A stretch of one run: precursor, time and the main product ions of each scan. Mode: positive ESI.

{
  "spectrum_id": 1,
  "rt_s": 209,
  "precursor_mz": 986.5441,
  "peakList": [[337.209, 21], [365.207, 48], [366.211, 11], [480.276, 100], [481.280, 28], [609.340, 11], [724.406, 34], [725.409, 15], [871.477, 9], [986.544, 45]]
}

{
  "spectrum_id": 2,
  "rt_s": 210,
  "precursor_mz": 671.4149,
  "peakList": [[120.041, 5], [217.109, 7], [245.106, 10], [279.150, 7], [342.171, 5], [360.179, 7], [376.212, 20], [377.217, 5], [473.270, 100], [474.274, 32]]
}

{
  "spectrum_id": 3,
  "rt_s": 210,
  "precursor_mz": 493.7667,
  "peakList": [[70.013, 39], [116.029, 100], [136.037, 74], [155.046, 33], [183.120, 45], [217.107, 45], [235.122, 57], [245.107, 37], [337.211, 74], [365.205, 44]]
}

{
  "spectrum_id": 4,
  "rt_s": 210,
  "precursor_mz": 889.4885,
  "peakList": [[229.131, 30], [245.105, 19], [263.119, 12], [286.162, 13], [383.219, 100], [384.221, 22], [627.351, 40], [628.356, 15], [887.473, 9], [889.481, 18]]
}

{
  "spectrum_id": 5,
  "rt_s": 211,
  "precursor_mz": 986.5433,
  "peakList": [[263.118, 11], [337.210, 25], [360.179, 13], [365.206, 50], [480.276, 100], [481.280, 26], [609.339, 12], [724.408, 30], [725.413, 15], [986.545, 43]]
}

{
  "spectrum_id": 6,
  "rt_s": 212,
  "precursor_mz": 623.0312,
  "peakList": [[393.961, 15], [413.968, 9], [415.962, 8], [455.980, 11], [475.988, 15], [477.982, 26], [540.002, 73], [541.004, 8], [558.013, 21], [623.032, 100]]
}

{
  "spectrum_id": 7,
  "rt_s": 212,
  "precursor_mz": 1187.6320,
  "peakList": [[245.091, 14], [342.167, 11], [373.160, 11], [455.257, 18], [583.321, 76], [584.325, 27], [827.437, 100], [828.433, 50], [829.444, 12], [907.500, 25]]
}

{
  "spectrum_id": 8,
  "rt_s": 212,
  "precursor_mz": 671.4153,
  "peakList": [[199.118, 6], [217.108, 7], [244.108, 6], [245.098, 7], [279.150, 9], [360.180, 9], [376.213, 23], [377.214, 6], [473.268, 100], [474.274, 25]]
}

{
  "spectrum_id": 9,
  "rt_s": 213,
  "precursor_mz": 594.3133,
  "peakList": [[120.042, 11], [227.074, 12], [245.091, 100], [246.095, 10], [342.164, 20], [455.258, 26], [533.742, 13], [583.327, 36], [584.324, 22], [591.813, 13]]
}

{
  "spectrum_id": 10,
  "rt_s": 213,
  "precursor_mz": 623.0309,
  "peakList": [[393.960, 15], [413.964, 13], [415.963, 13], [455.982, 14], [475.986, 19], [477.984, 31], [540.003, 88], [541.008, 10], [558.013, 30], [623.032, 100]]
}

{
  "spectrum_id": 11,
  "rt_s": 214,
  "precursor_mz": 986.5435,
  "peakList": [[245.105, 11], [337.206, 20], [365.207, 59], [366.208, 9], [480.274, 100], [481.282, 22], [724.405, 36], [725.410, 17], [871.484, 14], [986.541, 48]]
}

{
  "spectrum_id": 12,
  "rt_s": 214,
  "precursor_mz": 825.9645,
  "peakList": [[227.077, 24], [230.091, 18], [331.146, 16], [344.167, 100], [345.171, 29], [583.323, 39], [626.353, 26], [707.414, 19], [725.420, 52], [726.425, 17]]
}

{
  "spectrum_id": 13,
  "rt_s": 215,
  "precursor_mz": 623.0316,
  "peakList": [[393.959, 13], [413.968, 10], [415.961, 9], [455.980, 11], [475.989, 17], [477.982, 32], [540.002, 84], [541.007, 9], [558.013, 28], [623.031, 100]]
}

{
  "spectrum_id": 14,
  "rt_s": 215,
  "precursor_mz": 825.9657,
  "peakList": [[227.078, 20], [230.090, 22], [344.169, 100], [345.169, 17], [527.283, 14], [583.317, 27], [626.351, 13], [707.410, 18], [725.421, 41], [726.431, 24]]
}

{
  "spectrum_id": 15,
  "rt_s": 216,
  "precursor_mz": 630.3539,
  "peakList": [[70.013, 7], [187.078, 18], [215.079, 6], [229.130, 100], [230.135, 13], [251.130, 3], [458.181, 5], [571.271, 5], [607.316, 4]]
}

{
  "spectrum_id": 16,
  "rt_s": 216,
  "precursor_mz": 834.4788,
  "peakList": [[227.082, 17], [229.128, 20], [230.090, 28], [331.142, 13], [344.168, 100], [345.171, 30], [583.318, 31], [626.355, 19], [725.425, 48], [726.425, 17]]
}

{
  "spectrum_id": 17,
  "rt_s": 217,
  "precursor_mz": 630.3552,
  "peakList": [[70.013, 8], [110.029, 6], [187.079, 25], [215.078, 5], [229.131, 100], [230.135, 13], [251.129, 5], [458.184, 4], [461.281, 3], [571.271, 3]]
}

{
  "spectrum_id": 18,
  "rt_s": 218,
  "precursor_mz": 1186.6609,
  "peakList": [[300.177, 14], [337.209, 18], [365.205, 45], [408.184, 12], [480.276, 100], [481.277, 34], [724.401, 33], [725.409, 18], [1071.590, 15], [1186.660, 50]]
}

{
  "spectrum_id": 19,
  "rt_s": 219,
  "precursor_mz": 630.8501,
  "peakList": [[70.013, 8], [110.028, 4], [187.078, 33], [215.078, 7], [229.130, 100], [230.132, 15], [245.089, 4], [251.128, 4], [458.185, 4], [608.305, 4]]
}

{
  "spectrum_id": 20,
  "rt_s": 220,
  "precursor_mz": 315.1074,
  "peakList": [[86.048, 4], [98.932, 4], [104.991, 51], [105.992, 5], [116.944, 7], [149.025, 100], [150.026, 15], [157.078, 4], [176.956, 7], [292.965, 6]]
}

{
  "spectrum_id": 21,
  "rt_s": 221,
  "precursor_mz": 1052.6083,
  "peakList": [[245.091, 100], [246.095, 14], [373.160, 13], [583.321, 18], [584.329, 12], [827.435, 41], [828.434, 25], [829.449, 8], [941.020, 9], [941.526, 8]]
}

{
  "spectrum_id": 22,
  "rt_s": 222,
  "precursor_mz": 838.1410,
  "peakList": [[229.128, 15], [230.095, 18], [245.091, 100], [246.091, 16], [342.165, 13], [473.267, 26], [474.279, 33], [583.323, 48], [653.358, 18], [654.372, 14]]
}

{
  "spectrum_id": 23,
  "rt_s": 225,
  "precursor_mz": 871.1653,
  "peakList": [[227.078, 27], [340.148, 11], [344.168, 100], [345.173, 13], [453.236, 20], [583.323, 48], [584.328, 13], [638.351, 10], [653.363, 33], [654.363, 9]]
}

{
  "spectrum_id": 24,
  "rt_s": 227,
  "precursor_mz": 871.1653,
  "peakList": [[227.077, 21], [344.167, 100], [345.171, 19], [453.235, 8], [455.249, 11], [583.322, 27], [584.330, 15], [638.352, 8], [653.364, 20], [654.352, 10]]
}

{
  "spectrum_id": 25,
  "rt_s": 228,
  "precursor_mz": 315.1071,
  "peakList": [[86.048, 3], [98.930, 13], [104.990, 33], [105.026, 3], [105.994, 4], [149.025, 100], [150.030, 15], [171.051, 3], [212.984, 4], [259.104, 3]]
}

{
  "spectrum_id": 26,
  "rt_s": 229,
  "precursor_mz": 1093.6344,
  "peakList": [[227.079, 16], [344.169, 100], [345.171, 15], [472.240, 12], [473.272, 8], [583.328, 15], [865.500, 8], [926.505, 33], [927.510, 14], [928.502, 8]]
}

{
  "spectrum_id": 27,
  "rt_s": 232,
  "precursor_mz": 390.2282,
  "peakList": [[105.025, 9], [120.041, 21], [132.042, 62], [148.987, 19], [188.114, 100], [189.115, 19], [231.125, 8], [245.141, 16], [277.136, 42], [278.137, 6]]
}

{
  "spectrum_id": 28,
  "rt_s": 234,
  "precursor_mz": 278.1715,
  "peakList": [[91.007, 42], [105.026, 55], [117.029, 73], [155.051, 37], [179.055, 40], [191.057, 100], [205.074, 53], [218.084, 68], [233.109, 81], [278.172, 41]]
}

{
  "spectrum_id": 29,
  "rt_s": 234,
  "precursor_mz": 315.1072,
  "peakList": [[98.931, 8], [104.989, 53], [105.995, 9], [138.926, 5], [145.064, 5], [149.024, 100], [150.030, 8], [150.054, 13], [233.057, 5], [292.970, 7]]
}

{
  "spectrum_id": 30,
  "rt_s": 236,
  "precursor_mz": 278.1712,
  "peakList": [[91.007, 50], [105.026, 59], [117.029, 69], [155.051, 43], [179.055, 43], [191.056, 100], [205.074, 52], [218.083, 71], [233.109, 74], [278.172, 37]]
}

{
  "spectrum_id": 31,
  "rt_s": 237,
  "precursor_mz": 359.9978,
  "peakList": [[104.990, 55], [116.027, 7], [145.017, 5], [148.984, 6], [151.076, 7], [163.042, 100], [164.048, 13], [235.075, 5], [275.106, 5], [292.968, 21]]
}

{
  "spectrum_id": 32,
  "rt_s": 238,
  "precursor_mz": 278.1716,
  "peakList": [[91.007, 44], [105.026, 50], [117.029, 61], [155.051, 36], [179.055, 31], [191.057, 100], [205.074, 53], [218.084, 57], [233.109, 67], [278.171, 32]]
}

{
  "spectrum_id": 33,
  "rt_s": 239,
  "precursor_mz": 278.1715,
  "peakList": [[91.007, 42], [105.027, 67], [117.029, 75], [155.052, 34], [179.054, 31], [191.056, 100], [205.073, 46], [218.083, 59], [233.109, 76], [278.172, 36]]
}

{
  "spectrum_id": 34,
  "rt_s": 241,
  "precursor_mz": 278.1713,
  "peakList": [[91.007, 48], [105.026, 67], [117.029, 83], [155.051, 46], [179.055, 37], [191.056, 100], [205.074, 58], [218.084, 82], [233.108, 95], [278.174, 40]]
}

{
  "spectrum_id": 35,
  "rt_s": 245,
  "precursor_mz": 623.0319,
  "peakList": [[393.959, 21], [413.968, 14], [415.964, 11], [455.981, 17], [475.987, 17], [477.983, 34], [540.002, 82], [541.003, 10], [558.014, 32], [623.032, 100]]
}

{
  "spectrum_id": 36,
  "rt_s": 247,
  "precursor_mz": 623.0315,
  "peakList": [[393.960, 10], [413.968, 8], [415.965, 11], [455.980, 13], [475.987, 12], [477.984, 25], [540.003, 70], [541.001, 7], [558.014, 21], [623.032, 100]]
}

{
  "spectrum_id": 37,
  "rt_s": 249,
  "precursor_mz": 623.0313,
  "peakList": [[393.960, 17], [413.969, 11], [415.964, 13], [455.981, 16], [475.988, 17], [477.984, 29], [540.003, 82], [541.003, 8], [558.014, 34], [623.031, 100]]
}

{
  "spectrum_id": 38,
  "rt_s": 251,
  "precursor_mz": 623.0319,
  "peakList": [[331.937, 9], [393.959, 14], [413.967, 11], [415.962, 10], [455.983, 13], [475.987, 12], [477.983, 25], [540.003, 78], [558.014, 32], [623.032, 100]]
}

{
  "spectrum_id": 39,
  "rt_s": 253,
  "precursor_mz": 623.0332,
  "peakList": [[331.937, 7], [393.961, 12], [413.967, 10], [415.965, 11], [455.981, 12], [475.987, 13], [477.983, 26], [540.003, 75], [558.012, 22], [623.033, 100]]
}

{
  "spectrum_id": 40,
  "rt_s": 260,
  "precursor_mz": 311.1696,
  "peakList": [[108.986, 6], [111.002, 9], [149.025, 4], [153.020, 22], [181.017, 6], [181.093, 7], [191.077, 12], [209.091, 100], [210.096, 9], [237.088, 22]]
}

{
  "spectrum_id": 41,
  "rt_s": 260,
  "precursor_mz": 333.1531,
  "peakList": [[104.990, 32], [105.992, 3], [149.025, 100], [150.028, 17], [333.152, 3]]
}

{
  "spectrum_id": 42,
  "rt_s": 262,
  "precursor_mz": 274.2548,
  "peakList": [[70.013, 4], [98.930, 3], [102.047, 6], [106.044, 8], [121.061, 3], [137.058, 3], [152.973, 3], [256.245, 22], [257.248, 4], [274.254, 100]]
}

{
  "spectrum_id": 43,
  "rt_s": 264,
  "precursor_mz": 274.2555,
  "peakList": [[83.039, 6], [88.028, 6], [98.928, 5], [102.048, 5], [106.041, 18], [212.216, 5], [256.243, 20], [274.255, 100]]
}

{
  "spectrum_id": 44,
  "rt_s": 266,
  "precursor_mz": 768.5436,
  "peakList": [[376.249, 100], [377.253, 22], [378.252, 3], [393.275, 5], [394.262, 11], [398.232, 18]]
}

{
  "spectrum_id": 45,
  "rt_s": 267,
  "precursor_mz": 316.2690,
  "peakList": [[81.023, 11], [95.041, 6], [104.991, 15], [107.041, 7], [109.056, 7], [135.041, 6], [137.099, 6], [149.024, 100], [150.025, 9], [279.210, 6]]
}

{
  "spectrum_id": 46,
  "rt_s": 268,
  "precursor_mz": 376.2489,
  "peakList": [[208.118, 8], [209.102, 22], [210.103, 9], [218.103, 6], [275.157, 12], [292.186, 39], [293.171, 14], [302.168, 34], [358.237, 6], [376.249, 100]]
}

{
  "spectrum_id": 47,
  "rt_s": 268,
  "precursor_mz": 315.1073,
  "peakList": [[93.025, 5], [104.991, 43], [107.039, 5], [109.058, 10], [122.063, 5], [135.077, 6], [149.024, 100], [150.028, 10]]
}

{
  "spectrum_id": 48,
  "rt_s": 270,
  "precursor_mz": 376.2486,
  "peakList": [[208.120, 5], [209.103, 27], [218.102, 12], [275.155, 11], [292.183, 34], [293.168, 19], [302.169, 30], [303.173, 7], [358.238, 5], [376.249, 100]]
}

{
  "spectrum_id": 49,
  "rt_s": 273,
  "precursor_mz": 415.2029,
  "peakList": [[76.956, 6], [80.900, 5], [82.999, 5], [104.949, 6], [107.043, 16], [117.031, 5], [119.045, 100], [120.048, 15], [135.045, 12], [175.005, 8]]
}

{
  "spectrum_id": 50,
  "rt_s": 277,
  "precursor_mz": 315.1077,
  "peakList": [[86.998, 10], [88.027, 8], [95.042, 5], [98.929, 7], [104.991, 59], [149.025, 100], [150.031, 7], [176.036, 9], [256.246, 28], [292.970, 7]]
}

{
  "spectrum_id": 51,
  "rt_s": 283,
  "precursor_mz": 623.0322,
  "peakList": [[331.940, 9], [393.961, 18], [413.966, 13], [415.961, 9], [455.979, 18], [475.988, 16], [477.983, 34], [540.003, 89], [558.014, 33], [623.031, 100]]
}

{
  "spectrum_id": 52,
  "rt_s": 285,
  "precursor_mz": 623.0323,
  "peakList": [[331.939, 9], [393.959, 14], [413.967, 12], [415.962, 14], [455.980, 14], [475.988, 21], [477.982, 29], [540.003, 89], [558.013, 33], [623.032, 100]]
}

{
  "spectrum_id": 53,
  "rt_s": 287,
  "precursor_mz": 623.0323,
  "peakList": [[331.940, 10], [393.960, 13], [413.968, 11], [415.963, 12], [455.981, 18], [475.986, 18], [477.982, 30], [540.003, 88], [558.014, 31], [623.033, 100]]
}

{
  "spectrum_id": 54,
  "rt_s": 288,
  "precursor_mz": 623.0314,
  "peakList": [[393.959, 12], [413.967, 10], [415.961, 9], [455.980, 14], [475.990, 17], [477.981, 27], [540.003, 77], [541.004, 9], [558.013, 28], [623.032, 100]]
}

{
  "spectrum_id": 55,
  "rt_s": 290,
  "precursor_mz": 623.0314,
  "peakList": [[393.961, 12], [413.967, 10], [415.962, 12], [455.980, 15], [475.988, 18], [477.983, 30], [540.003, 81], [541.004, 10], [558.014, 28], [623.032, 100]]
}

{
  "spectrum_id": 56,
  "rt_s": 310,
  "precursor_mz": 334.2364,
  "peakList": [[95.041, 4], [104.950, 4], [104.989, 32], [119.043, 5], [137.060, 4], [149.024, 100], [150.027, 11], [161.062, 4], [176.033, 4], [179.112, 4]]
}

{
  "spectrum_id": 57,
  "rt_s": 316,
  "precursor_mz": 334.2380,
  "peakList": [[104.947, 4], [104.989, 34], [149.025, 100], [150.029, 11]]
}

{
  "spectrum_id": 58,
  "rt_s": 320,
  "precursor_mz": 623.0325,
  "peakList": [[331.940, 11], [393.960, 21], [413.968, 9], [415.964, 11], [455.983, 18], [475.988, 21], [477.982, 33], [540.001, 90], [558.016, 31], [623.032, 100]]
}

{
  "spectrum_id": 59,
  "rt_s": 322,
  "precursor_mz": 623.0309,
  "peakList": [[331.939, 12], [393.964, 21], [413.966, 10], [415.962, 14], [455.977, 15], [475.988, 17], [477.985, 31], [540.002, 92], [558.016, 32], [623.032, 100]]
}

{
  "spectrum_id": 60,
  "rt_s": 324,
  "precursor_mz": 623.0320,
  "peakList": [[331.940, 11], [393.958, 12], [413.967, 12], [455.983, 8], [475.989, 18], [477.983, 38], [540.003, 77], [541.004, 10], [558.016, 29], [623.032, 100]]
}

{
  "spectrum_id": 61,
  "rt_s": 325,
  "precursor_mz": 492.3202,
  "peakList": [[104.948, 18], [186.969, 14], [251.025, 38], [252.025, 11], [307.092, 62], [308.098, 17], [363.160, 100], [364.163, 22], [419.225, 26], [420.236, 10]]
}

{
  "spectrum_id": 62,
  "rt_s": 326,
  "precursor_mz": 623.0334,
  "peakList": [[331.940, 10], [393.960, 17], [413.969, 10], [415.962, 11], [455.983, 11], [475.988, 16], [477.985, 28], [540.004, 84], [558.015, 30], [623.032, 100]]
}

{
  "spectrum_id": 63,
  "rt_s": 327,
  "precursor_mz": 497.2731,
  "peakList": [[104.949, 7], [146.968, 8], [162.020, 6], [176.034, 10], [181.052, 6], [186.966, 7], [268.976, 8], [441.210, 23], [442.212, 8], [497.276, 100]]
}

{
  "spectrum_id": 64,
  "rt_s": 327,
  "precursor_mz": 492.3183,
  "peakList": [[104.948, 11], [251.026, 28], [307.093, 72], [308.093, 6], [363.161, 100], [364.164, 25], [365.163, 5], [419.225, 21], [420.228, 12], [475.293, 7]]
}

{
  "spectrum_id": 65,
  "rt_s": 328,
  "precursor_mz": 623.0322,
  "peakList": [[393.959, 17], [413.965, 8], [415.966, 13], [455.979, 17], [475.988, 19], [477.982, 34], [540.003, 88], [541.006, 9], [558.014, 28], [623.031, 100]]
}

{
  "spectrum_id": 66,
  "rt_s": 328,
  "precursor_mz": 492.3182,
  "peakList": [[128.918, 3], [251.024, 30], [252.029, 4], [307.092, 64], [308.095, 9], [363.159, 100], [364.162, 21], [365.166, 3], [419.226, 27], [420.230, 11]]
}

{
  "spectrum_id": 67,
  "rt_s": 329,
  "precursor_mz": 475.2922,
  "peakList": [[175.004, 4], [180.996, 4], [186.966, 7], [251.025, 69], [252.031, 12], [307.093, 100], [308.096, 17], [363.162, 82], [364.163, 15], [473.337, 26]]
}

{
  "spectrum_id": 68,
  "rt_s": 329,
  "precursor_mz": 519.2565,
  "peakList": [[104.948, 5], [128.915, 6], [132.948, 3], [176.036, 4], [186.964, 5], [268.984, 3], [307.094, 3], [363.156, 3], [517.368, 12], [519.257, 100]]
}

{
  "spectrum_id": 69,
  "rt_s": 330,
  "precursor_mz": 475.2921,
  "peakList": [[104.947, 7], [251.024, 79], [252.028, 12], [269.036, 6], [307.092, 100], [308.098, 15], [363.160, 99], [364.167, 19], [420.230, 9], [473.338, 11]]
}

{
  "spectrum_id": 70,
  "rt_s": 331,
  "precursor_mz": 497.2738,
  "peakList": [[104.949, 6], [176.035, 4], [252.027, 3], [308.097, 3], [309.100, 4], [364.160, 3], [365.160, 9], [441.209, 26], [442.210, 6], [497.273, 100]]
}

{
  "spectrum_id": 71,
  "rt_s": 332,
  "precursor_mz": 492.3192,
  "peakList": [[251.026, 26], [252.028, 6], [307.094, 53], [308.096, 11], [363.160, 100], [364.163, 26], [419.227, 25], [420.231, 9], [441.210, 4], [475.286, 3]]
}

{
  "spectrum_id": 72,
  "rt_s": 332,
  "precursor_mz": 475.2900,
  "peakList": [[251.026, 78], [252.031, 10], [269.032, 3], [307.093, 100], [308.096, 16], [309.099, 3], [363.159, 86], [364.165, 18], [419.224, 6], [473.340, 4]]
}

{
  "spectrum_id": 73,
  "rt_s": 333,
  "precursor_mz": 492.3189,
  "peakList": [[251.025, 45], [252.027, 5], [307.093, 72], [308.097, 11], [363.160, 100], [364.163, 25], [365.166, 4], [419.225, 25], [420.230, 6], [475.290, 5]]
}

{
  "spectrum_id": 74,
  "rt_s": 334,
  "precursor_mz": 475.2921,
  "peakList": [[147.082, 5], [174.983, 4], [251.026, 89], [252.029, 10], [307.093, 100], [308.096, 21], [363.161, 84], [364.164, 23], [419.225, 7], [473.340, 5]]
}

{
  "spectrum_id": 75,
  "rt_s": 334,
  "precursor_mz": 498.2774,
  "peakList": [[104.948, 8], [172.949, 5], [186.966, 9], [253.041, 3], [365.168, 4], [385.141, 5], [441.209, 100], [442.216, 28], [443.220, 8], [498.279, 100]]
}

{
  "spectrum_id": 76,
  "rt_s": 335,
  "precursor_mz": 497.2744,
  "peakList": [[128.914, 2], [186.969, 2], [252.027, 2], [253.029, 3], [309.103, 3], [364.163, 3], [365.169, 2], [441.208, 27], [442.215, 6], [497.275, 100]]
}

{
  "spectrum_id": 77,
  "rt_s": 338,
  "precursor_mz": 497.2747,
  "peakList": [[104.950, 8], [186.967, 12], [308.096, 4], [309.096, 6], [337.095, 4], [365.166, 8], [441.206, 16], [442.208, 6], [497.273, 100]]
}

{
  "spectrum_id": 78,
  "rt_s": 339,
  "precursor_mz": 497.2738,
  "peakList": [[104.952, 6], [172.948, 4], [176.038, 5], [184.857, 9], [186.969, 7], [364.164, 9], [441.209, 13], [442.213, 12], [497.273, 100]]
}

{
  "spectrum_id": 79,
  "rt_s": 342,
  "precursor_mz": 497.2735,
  "peakList": [[104.948, 10], [146.971, 4], [186.965, 16], [309.094, 6], [309.150, 5], [337.087, 5], [365.166, 7], [441.208, 19], [442.212, 7], [497.274, 100]]
}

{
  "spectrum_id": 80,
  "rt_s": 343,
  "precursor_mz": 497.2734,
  "peakList": [[104.950, 22], [128.915, 7], [176.044, 6], [184.863, 6], [186.966, 11], [309.102, 9], [385.129, 6], [441.208, 42], [442.221, 7], [497.274, 100]]
}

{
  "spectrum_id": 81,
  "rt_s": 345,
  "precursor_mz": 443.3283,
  "peakList": [[104.948, 8], [123.001, 8], [162.019, 13], [175.002, 5], [184.860, 8], [251.067, 6], [443.327, 100]]
}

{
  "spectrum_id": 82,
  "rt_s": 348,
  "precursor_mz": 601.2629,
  "peakList": [[80.899, 6], [128.914, 9], [162.017, 13], [184.859, 9], [186.966, 5], [228.960, 16], [290.980, 9], [519.257, 100], [520.261, 49], [521.259, 6]]
}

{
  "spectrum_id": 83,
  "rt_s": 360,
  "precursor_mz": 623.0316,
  "peakList": [[115.045, 8], [228.960, 12], [393.960, 14], [455.976, 13], [475.988, 20], [477.984, 26], [540.002, 75], [541.003, 10], [558.013, 28], [623.033, 100]]
}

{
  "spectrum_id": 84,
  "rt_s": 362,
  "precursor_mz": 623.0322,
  "peakList": [[115.046, 14], [228.959, 16], [393.961, 12], [415.962, 11], [455.981, 11], [475.986, 16], [477.984, 36], [540.002, 84], [558.010, 29], [623.030, 100]]
}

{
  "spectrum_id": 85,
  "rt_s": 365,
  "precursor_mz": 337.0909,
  "peakList": [[90.928, 9], [104.949, 100], [172.947, 8], [175.003, 9], [184.858, 6], [186.964, 12], [254.963, 5], [337.090, 25]]
}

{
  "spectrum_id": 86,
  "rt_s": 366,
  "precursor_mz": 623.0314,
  "peakList": [[115.045, 16], [228.961, 13], [393.963, 16], [455.983, 21], [475.989, 22], [477.985, 37], [540.002, 90], [541.001, 13], [558.013, 41], [623.033, 100]]
}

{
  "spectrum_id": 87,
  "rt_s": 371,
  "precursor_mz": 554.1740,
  "peakList": [[184.860, 15], [223.039, 100], [224.040, 19], [225.018, 50], [284.990, 36], [299.044, 71], [300.047, 26], [355.056, 98], [356.057, 36], [357.055, 21]]
}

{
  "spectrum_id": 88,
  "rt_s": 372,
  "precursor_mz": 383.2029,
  "peakList": [[104.949, 9], [134.966, 6], [162.017, 15], [182.868, 6], [183.033, 5], [184.858, 27], [301.196, 100], [302.200, 11]]
}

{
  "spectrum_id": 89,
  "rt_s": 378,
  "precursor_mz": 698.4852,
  "peakList": [[120.926, 9], [176.040, 5], [184.860, 16], [186.966, 8], [228.958, 5], [346.772, 9], [490.456, 8], [508.468, 24], [522.444, 45], [698.484, 100]]
}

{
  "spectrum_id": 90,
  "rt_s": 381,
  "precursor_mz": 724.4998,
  "peakList": [[184.862, 5], [346.774, 5], [536.504, 7], [548.462, 36], [549.471, 8], [563.500, 5], [685.378, 5], [685.439, 40], [686.444, 20], [724.500, 100]]
}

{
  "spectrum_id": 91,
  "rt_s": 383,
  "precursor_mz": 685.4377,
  "peakList": [[184.857, 12], [186.960, 5], [228.957, 5], [255.100, 4], [346.769, 7], [519.258, 23], [520.260, 8], [547.470, 5], [549.488, 6], [685.439, 100]]
}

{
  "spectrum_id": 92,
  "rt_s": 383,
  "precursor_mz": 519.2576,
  "peakList": [[104.950, 4], [123.075, 3], [184.858, 13], [186.966, 3], [346.774, 4], [444.373, 3], [460.381, 2], [517.391, 4], [517.463, 3], [519.257, 100]]
}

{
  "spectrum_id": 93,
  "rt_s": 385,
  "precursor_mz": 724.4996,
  "peakList": [[163.975, 22], [184.860, 17], [228.962, 18], [310.296, 15], [534.486, 57], [548.460, 47], [552.494, 16], [685.441, 98], [686.439, 38], [724.497, 100]]
}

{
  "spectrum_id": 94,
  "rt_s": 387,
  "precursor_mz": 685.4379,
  "peakList": [[162.873, 4], [184.859, 10], [185.856, 4], [228.969, 3], [244.821, 3], [346.776, 6], [519.255, 19], [520.261, 6], [665.467, 5], [685.435, 100]]
}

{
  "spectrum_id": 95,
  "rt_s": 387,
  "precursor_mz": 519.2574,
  "peakList": [[104.950, 4], [128.914, 4], [153.054, 3], [184.859, 9], [186.970, 5], [228.959, 4], [444.372, 3], [446.400, 3], [517.474, 3], [519.257, 100]]
}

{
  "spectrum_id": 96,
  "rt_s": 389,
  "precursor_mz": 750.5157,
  "peakList": [[120.927, 34], [163.976, 26], [574.479, 33], [575.501, 64], [576.507, 29], [597.484, 61], [598.486, 26], [695.468, 54], [696.468, 21], [750.520, 100]]
}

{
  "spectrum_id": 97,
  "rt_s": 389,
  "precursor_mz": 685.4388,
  "peakList": [[184.861, 7], [228.956, 5], [284.795, 5], [346.777, 8], [506.447, 10], [519.255, 20], [520.262, 12], [682.493, 20], [683.491, 15], [685.438, 100]]
}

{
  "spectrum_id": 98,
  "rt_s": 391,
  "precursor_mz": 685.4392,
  "peakList": [[184.860, 12], [242.827, 5], [346.771, 6], [506.448, 20], [507.453, 7], [519.259, 18], [520.259, 4], [682.493, 33], [683.489, 20], [685.437, 100]]
}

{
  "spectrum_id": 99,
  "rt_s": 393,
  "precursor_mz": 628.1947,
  "peakList": [[223.038, 55], [225.019, 20], [284.991, 26], [299.045, 42], [300.047, 13], [355.058, 100], [356.055, 27], [357.055, 18], [359.016, 23], [371.089, 20]]
}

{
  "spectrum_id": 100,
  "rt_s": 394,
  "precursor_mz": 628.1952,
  "peakList": [[223.040, 42], [225.017, 21], [281.033, 16], [284.992, 35], [299.044, 53], [355.057, 100], [356.060, 33], [357.056, 28], [359.017, 19], [371.089, 18]]
}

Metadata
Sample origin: Xenorhabdus hominickii
Mass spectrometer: impact HD
Strain: DSM 17903
Medium: DSMZ medium 535
Extract: water
Setting: growth temperature 30 C
Dataset: Untargeted LC-MS/MS bacterial exometabolome
Accession: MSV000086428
